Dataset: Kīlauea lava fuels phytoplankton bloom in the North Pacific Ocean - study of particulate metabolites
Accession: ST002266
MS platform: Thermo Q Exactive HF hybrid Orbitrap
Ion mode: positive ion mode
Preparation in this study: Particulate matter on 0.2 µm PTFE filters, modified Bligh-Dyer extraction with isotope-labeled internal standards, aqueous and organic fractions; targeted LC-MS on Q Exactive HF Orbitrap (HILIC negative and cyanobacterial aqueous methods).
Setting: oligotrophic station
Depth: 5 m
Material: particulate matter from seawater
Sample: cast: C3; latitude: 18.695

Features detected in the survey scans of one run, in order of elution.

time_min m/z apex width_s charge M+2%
0.90 198.0074 1.5e5 2 - -
0.90 289.0620 1.5e5 1 - -
0.90 354.9471 1.4e5 2 - -
0.90 228.0353 1.3e5 2 - -
0.90 306.9190 1.3e5 3 - -
0.90 283.0577 1.3e5 1 - -
0.90 188.0524 1.3e5 2 - -
0.90 231.0264 1.2e5 2 - -
0.90 222.0315 1.2e5 2 - -
0.90 116.0529 1.2e5 4 - -
0.90 108.0811 1.2e5 4 - -
0.90 157.0537 1.2e5 2 - -
0.90 327.9863 1.2e5 1 - -
0.90 193.0315 1.1e5 2 - -
0.90 248.0381 1.1e5 2 - -
0.90 208.0646 1.1e5 1 - -
0.90 304.9702 1.1e5 2 - -
0.90 276.9232 1.0e5 1 - -
0.90 234.0579 1.0e5 2 - -
0.90 362.8807 1.0e5 3 - -
0.90 197.0271 9.9e4 2 - -
0.90 338.9495 9.8e4 2 - -
0.90 204.9788 8.8e4 1 - -
0.90 316.0128 8.4e4 1 - -
0.90 142.5464 7.3e4 2 - -
0.90 249.9456 6.9e4 12 - -
0.91 243.0591 3.8e5 2 - -
0.91 253.1104 2.5e5 2 - -
0.91 162.9978 2.1e5 2 - -
0.91 306.0043 2.0e5 2 - -
0.91 222.1125 1.9e5 2 - -
0.91 259.9912 1.7e5 2 - -
0.91 233.1495 1.7e5 2 - -
0.91 200.0404 1.7e5 2 - -
0.91 223.0563 1.7e5 2 - -
0.91 133.5412 1.3e5 2 - -
0.91 300.0354 1.1e5 2 - -
0.91 376.9290 1.1e5 2 - -
0.91 205.0194 1.1e5 1 - -
0.91 242.9383 7.4e4 1 - -
0.91 157.0472 6.5e4 7 - -
0.91 153.0537 6.8e5 2 - -
0.91 196.0206 6.6e5 2 - -
0.91 190.0125 5.6e5 2 - -
0.91 196.1543 4.2e5 2 - -
0.91 168.1230 3.8e5 2 - -
0.91 153.0408 3.6e5 2 - -
0.91 166.0724 3.0e5 2 - -
0.91 135.0302 2.0e5 2 - -
0.91 278.0371 1.8e5 1 - -
0.91 260.1605 1.4e5 2 - -
0.91 294.0146 1.4e5 1 - -
0.91 141.0910 1.3e5 60 - -
0.91 220.0315 1.2e5 2 - -
0.91 197.1146 1.2e5 1 - -
0.91 126.0055 8.4e4 13 - -
0.92 212.1393 2.4e5 2 - -
0.92 270.9581 2.2e5 2 - -
0.92 122.0602 2.1e5 3 - -
0.92 184.0968 1.8e5 2 - -
0.92 215.0892 1.8e5 4 - -
0.92 195.1128 1.4e5 1 - -
0.92 212.9996 1.3e5 1 - -
0.92 309.0348 1.3e5 1 - -
0.92 187.0578 1.1e5 3 - -
0.92 110.0352 1.1e5 1 - -
0.92 125.0599 1.0e5 43 - -
0.92 241.1546 1.0e5 2 - -
0.92 180.5740 1.0e5 9 - -
0.92 95.5460 9.0e4 12 - -
0.92 204.9949 8.8e4 23 - -
0.92 148.0604 6.9e4 10 - -
0.92 157.1223 6.5e4 29 - -
0.92 250.1108 2.8e5 3 - -
0.92 221.0077 2.7e5 38 - -
0.92 120.0237 2.1e5 4 - -
0.92 172.1695 1.6e5 2 - -
0.92 245.9587 8.1e4 9 - -
0.92 315.9435 7.3e4 8 - -
0.92 306.7655 7.1e4 10 - -
0.92 137.0019 6.9e4 6 - -
0.92 97.0289 5.7e4 10 - -
0.93 245.9356 2.2e5 29 - -
0.93 288.2029 1.8e5 2 - -
0.93 198.1488 1.4e5 3 - -
0.93 208.1002 1.4e5 2 - -
0.93 239.9167 9.5e4 8 - -
0.93 114.4977 8.9e4 16 - -
0.93 294.8852 8.6e4 8 - -
0.93 186.0277 8.2e4 14 - -
0.93 296.7792 6.7e4 7 - -
0.93 396.8154 5.4e4 3 - -
0.93 123.0554 6.7e5 2 - -
0.93 233.0996 3.1e5 2 - -
0.93 338.8567 7.7e4 5 - -
0.93 398.7521 7.0e4 7 - -
0.93 244.8552 6.6e4 3 - -
0.93 210.8558 6.6e4 9 - -
0.93 408.7021 6.4e4 4 - -
0.93 219.9292 5.3e4 15 - -
0.93 296.8822 5.3e4 4 - -
0.94 168.0254 8.4e4 19 - -
0.94 252.8008 7.2e4 8 - -
0.94 328.8277 7.0e4 6 - -
0.94 247.9558 6.6e4 7 - -
0.94 210.9134 6.2e4 7 - -
0.94 238.8530 5.6e4 5 - -
0.94 279.8648 5.4e4 2 - -
0.94 304.9140 5.2e4 3 - -
0.94 151.1117 5.2e4 3 - -
0.94 416.1777 2.7e5 2 - -
0.94 450.1388 1.4e5 2 - -
0.94 178.8648 8.1e4 7 - -
0.94 438.1597 7.0e4 1 - -
0.94 310.8625 6.8e4 15 - -
0.94 101.0281 5.5e4 26 - -
0.94 111.0123 5.2e4 3 - -
0.95 94.5471 3.4e5 17 - -
0.95 189.1234 1.1e5 5 - -
0.95 221.1397 1.1e5 3 - -
0.95 110.5219 9.6e4 4 - -
0.95 338.9595 7.1e4 13 - -
0.95 239.9666 6.8e4 11 - -
0.95 152.9831 6.4e4 26 - -
0.95 204.9570 6.4e4 17 - -
0.95 414.1621 6.2e4 1 - -
0.95 386.7864 5.3e4 4 - -
0.95 98.9193 4.3e4 2 - -
0.96 202.9971 6.1e5 32 - -
0.96 311.8171 7.3e4 9 - -
0.96 155.9934 6.8e4 4 - -
0.96 302.8138 6.7e4 4 - -
0.96 182.5155 6.5e4 4 - -
0.96 264.9298 6.0e4 2 - -
0.96 220.0509 5.8e4 3 - -
0.96 317.1344 4.0e5 2 - -
0.96 122.0602 2.1e5 2 - -
0.96 247.1289 1.7e5 5 - -
0.96 162.0022 7.3e4 17 - -
0.96 213.0774 6.1e4 39 - -
0.96 159.4995 5.2e4 2 - -
0.97 216.9396 1.1e5 16 - -
0.97 217.9890 9.5e4 20 - -
0.97 197.1222 7.8e4 2 - -
0.97 279.9010 6.3e4 4 - -
0.97 113.0964 6.2e4 22 - -
0.97 330.8628 6.1e4 16 - -
0.97 229.9378 5.5e4 9 - -
0.97 154.9802 5.2e4 34 - -
0.97 384.7894 5.0e4 2 - -
0.97 94.5460 5.6e5 15 - -
0.97 235.9067 8.3e4 32 - -
0.97 198.0622 7.0e4 1 - -
0.97 252.9405 5.7e4 10 - -
0.97 253.9376 5.3e4 10 - -
0.97 149.0598 5.2e4 2 - -
0.98 165.0546 6.3e5 2 - -
0.98 123.0439 4.0e5 1 - -
0.98 119.0494 1.9e5 2 - -
0.98 147.0441 1.7e5 2 - -
0.98 91.0547 1.6e5 4 - -
0.98 226.0451 1.2e5 2 - -
0.98 160.9821 9.4e4 2 - -
0.98 193.9736 7.6e4 20 - -
0.98 157.0859 6.1e4 16 - -
0.98 332.9550 1.3e5 22 - -
0.98 317.1708 9.4e4 2 - -
0.98 331.1864 9.1e4 2 - -
0.98 137.0597 6.6e4 19 - -
0.98 229.1547 6.5e4 2 - -
0.98 331.0728 5.5e4 8 - -
0.98 135.0442 4.9e4 3 - -
0.99 143.0679 3.0e5 2 - -
0.99 257.8886 6.8e4 13 - -
0.99 186.1489 6.7e4 1 - -
0.99 323.0911 1.5e5 37 - -
0.99 379.1477 1.3e5 3 - -
0.99 203.9980 7.7e4 20 - -
0.99 159.5597 4.9e4 12 - -
0.99 255.9441 4.5e4 4 - -
1.00 218.1386 6.0e5 3 1 -
1.00 217.1546 2.2e5 2 - -
1.00 129.9792 1.3e5 166 - -
1.00 195.1209 7.8e4 6 - -
1.00 198.1489 6.6e4 2 - -
1.00 193.9238 6.3e4 24 - -
1.00 329.1707 6.3e4 2 - -
1.00 202.9595 5.5e4 4 - -
1.00 264.9299 5.1e4 7 - -
1.00 245.9154 4.5e4 3 - -
1.01 285.1445 6.6e5 2 2 -
1.01 186.1125 3.0e5 3 - -
1.01 93.0452 2.3e5 2 - -
1.01 282.0948 2.0e5 2 - -
1.01 161.0321 9.5e4 2 - -
1.01 122.0369 7.6e4 10 - -
1.01 170.0964 5.0e4 5 - -
1.01 114.9649 4.7e4 5 - -
1.02 262.0495 2.9e5 47 - -
1.02 244.0237 2.6e5 26 - -
1.02 203.1390 2.6e5 3 - -
1.02 181.0716 1.2e5 33 - -
1.02 175.0787 1.2e5 2 - -
1.02 147.9897 7.0e4 56 - -
1.02 200.0076 4.5e4 9 - -
1.02 169.0667 4.2e4 3 - -
1.03 100.1125 5.3e5 3 - -
1.03 122.0601 2.0e5 1 - -
1.03 182.5900 1.2e5 2 - -
1.03 183.5978 8.8e4 2 - -
1.03 280.9931 7.1e4 16 - -
1.03 272.0921 6.6e4 1 - -
1.03 199.1692 6.5e4 21 - -
1.03 153.1274 6.5e4 37 - -
1.03 171.1379 6.4e4 46 - -
1.03 196.0068 5.1e4 4 - -
1.03 200.9912 5.0e4 5 - -
1.03 287.8965 4.9e4 2 - -
1.03 110.0604 4.2e4 2 - -
1.03 160.1080 2.2e5 2 - -
1.03 291.0700 1.6e5 2 - -
1.03 98.0969 7.7e4 357 - -
1.03 215.1391 5.4e4 3 - -
1.04 269.0880 1.5e5 2 - -
1.04 191.9266 8.4e4 20 - -
1.04 99.0141 7.4e4 8 - -
1.04 191.0737 6.1e4 2 - -
1.04 165.0904 5.3e4 2 - -
1.04 196.0169 4.6e4 2 - -
1.05 153.0408 2.4e5 2 - -
1.05 109.0651 6.6e4 47 - -
1.05 130.0863 6.2e4 8 - -
1.05 180.0444 5.6e4 9 - -
1.05 123.1170 4.8e4 5 - -
1.05 171.0628 3.9e4 5 - -
1.05 187.0941 1.3e5 2 - -
1.05 102.5328 7.7e4 19 - -
1.06 301.1394 4.6e5 3 1 -
1.06 240.1805 2.7e5 2 - -
1.06 110.5220 1.3e5 5 - -
1.06 212.1492 1.1e5 2 - -
1.06 233.0786 8.6e4 2 - -
1.06 146.1540 3.4e5 2 - -
1.06 190.0335 1.0e5 2 - -
1.06 96.0449 7.6e4 27 - -
1.06 238.0673 6.9e4 23 - -
1.06 212.0230 6.2e4 3 - -
1.06 193.0653 5.0e4 8 - -
1.07 159.0277 4.5e5 2 - -
1.07 184.0465 2.3e5 2 - -
1.07 122.0602 2.0e5 4 - -
1.07 182.1037 1.2e5 2 - -
1.07 138.0428 1.2e5 2 - -
1.07 234.1157 7.0e4 2 - -
1.07 135.1016 6.1e4 5 - -
1.07 215.9799 5.6e4 17 - -
1.07 157.0836 6.0e5 4 - -
1.07 231.0839 3.2e5 3 - -
1.07 127.0503 2.1e5 2 - -
1.07 151.1118 4.3e4 5 - -
1.08 277.1258 2.4e5 3 - -
1.08 196.0467 7.6e4 8 - -
1.08 169.5637 5.6e4 28 - -
1.08 199.1806 5.3e4 2 - -
1.08 155.0702 4.2e4 6 - -
1.08 171.1015 4.0e4 2 - -
1.08 219.1339 1.5e5 4 - -
1.08 167.0684 5.0e4 11 - -
1.08 169.0088 4.0e4 3 - -
1.09 181.1273 3.5e5 2 - -
1.09 255.9441 5.2e4 191 - -
1.09 108.0215 3.8e4 5 - -
1.09 284.0989 2.7e5 2 - -
1.09 144.1382 1.3e5 3 - -
1.09 289.0840 1.2e5 2 - -
1.09 246.1448 8.5e4 4 - -
1.09 222.6038 7.5e4 31 - -
1.09 112.0508 7.5e4 2 - -
1.09 306.0809 7.0e4 2 - -
1.09 166.0725 5.5e4 2 - -
1.09 137.0019 4.8e4 11 - -
1.09 263.9259 4.3e4 3 - -
1.09 315.9434 4.2e4 3 - -
1.10 186.0386 2.1e5 2 - -
1.10 343.1500 1.3e5 3 - -
1.10 180.5746 1.1e5 5 - -
1.10 157.0419 8.1e4 2 - -
1.10 354.0888 7.7e4 17 - -
1.10 263.1495 6.4e4 2 - -
1.10 217.1546 5.8e4 3 - -
1.10 209.1535 4.6e4 60 - -
1.10 143.0107 4.5e4 4 - -
1.10 117.9547 4.2e4 5 - -
1.10 170.4692 4.1e4 6 - -
1.11 218.9746 3.0e5 125 - -
1.11 262.9126 7.6e4 34 - -
1.11 294.1812 7.6e4 3 - -
1.11 123.0489 6.4e4 6 - -
1.11 241.1045 6.0e4 10 - -
1.11 257.6079 4.8e4 2 - -
1.11 211.1054 4.0e4 2 - -
1.11 210.9133 3.8e4 3 - -
1.11 291.8302 3.5e4 2 - -
1.11 189.1234 2.3e5 4 - -
1.11 191.9560 8.1e4 94 - -
1.11 210.8557 5.3e4 17 - -
1.11 253.1182 4.7e4 1 - -
1.11 157.0285 4.7e4 8 - -
1.12 127.1248 2.9e5 2 - -
1.12 354.0330 4.0e4 2 - -
1.12 244.9468 3.8e4 1 - -
1.12 173.1302 2.7e5 2 - -
1.12 99.0141 7.9e4 6 - -
1.12 109.0922 7.7e4 2 - -
1.12 95.5460 6.1e4 10 - -
1.12 101.0714 5.9e4 12 - -
1.12 224.1281 4.9e4 2 - -
1.12 110.0604 3.9e4 17 - -
1.12 121.1014 3.6e4 4 - -
1.13 149.0597 6.4e4 8 - -
1.13 160.9289 3.4e4 2 - -
1.13 103.0546 2.6e5 2 - -
1.13 107.0495 5.3e4 2 - -
1.13 163.0753 3.8e4 66 - -
1.14 131.0492 4.2e4 2 - -
1.14 122.0602 1.9e5 6 - -
1.14 110.5220 1.3e5 4 - -
1.14 249.9455 5.1e4 17 - -
1.14 135.0805 4.1e4 5 - -
1.14 150.0267 3.7e4 3 - -
1.15 223.0938 2.1e5 10 - -
1.15 165.0910 1.4e5 9 - -
1.15 119.0858 1.1e5 16 - -
1.15 230.0594 8.1e4 3 - -
1.15 246.1700 6.3e4 10 - -
1.15 268.1041 5.8e4 2 - -
1.15 108.0811 4.7e4 58 - -
1.15 137.0961 6.3e4 25 - -
1.15 112.0760 4.1e4 4 - -
1.15 181.1223 3.5e4 4 - -
1.16 162.0774 1.9e5 3 - -
1.16 147.0804 5.8e4 12 - -
1.16 234.9470 4.7e4 84 - -
1.16 153.0546 4.3e4 8 - -
1.16 93.0704 4.2e4 15 - -
1.16 126.9556 3.9e4 2 - -
1.17 183.1016 1.4e5 12 - -
1.17 260.1605 1.1e5 5 - -
1.17 252.1091 3.0e5 3 - -
1.17 233.1496 7.6e4 5 - -
1.17 123.0806 7.4e4 28 - -
1.17 307.1264 5.6e4 2 - -
1.17 102.1281 4.2e4 8 - -
1.17 239.9665 3.3e4 2 - -
1.18 200.1645 1.1e5 3 - -
1.18 218.1386 5.0e4 6 - -
1.18 315.9435 4.4e4 4 - -
1.18 104.0710 4.1e4 6 - -
1.18 264.0471 3.6e4 3 - -
1.18 244.9468 3.2e4 4 - -
1.18 203.1390 1.4e5 5 - -
1.18 313.1757 1.1e5 3 - -
1.18 187.0941 7.7e4 3 - -
1.18 160.0223 6.0e4 24 - -
1.18 213.9693 5.3e4 39 - -
1.18 111.0124 3.9e4 9 - -
1.18 121.0650 3.8e4 6 - -
1.19 98.0605 5.4e4 56 - -
1.19 331.0728 5.1e4 22 - -
1.19 156.0141 4.8e4 18 - -
1.19 165.9829 3.9e4 2 - -
1.19 129.0537 3.5e4 2 - -
1.19 122.0369 3.4e4 3 - -
1.19 130.0863 4.6e4 9 - -
1.19 200.8770 4.3e4 14 - -
1.19 148.1121 3.9e4 30 - -
1.19 257.8886 3.9e4 5 - -
1.19 169.0662 3.7e4 4 - -
1.20 369.0505 3.7e4 7 - -
1.20 172.9909 3.6e4 8 - -
1.20 180.0516 2.1e5 3 - -
1.20 204.0492 7.7e4 3 - -
1.20 143.0703 6.8e4 41 - -
1.20 97.0289 4.6e4 21 - -
1.21 198.0622 1.6e5 3 - -
1.21 156.1019 5.4e4 2 - -
1.21 146.1539 4.7e4 2 - -
1.21 294.1447 3.6e4 2 - -
1.21 150.0267 3.5e4 3 - -
1.21 159.9691 4.0e5 151 - -
1.21 180.1594 1.1e5 3 - -
1.21 216.0940 9.0e4 23 - -
1.21 117.0913 8.4e4 2 - -
1.21 322.1874 7.0e4 3 - -
1.21 181.0594 5.3e4 2 - -
1.21 152.1281 4.9e4 2 - -
1.21 203.0764 4.3e4 1 - -
1.21 213.2837 3.8e4 2 - -
1.21 252.9039 3.6e4 4 - -
1.21 214.8999 3.4e4 3 - -
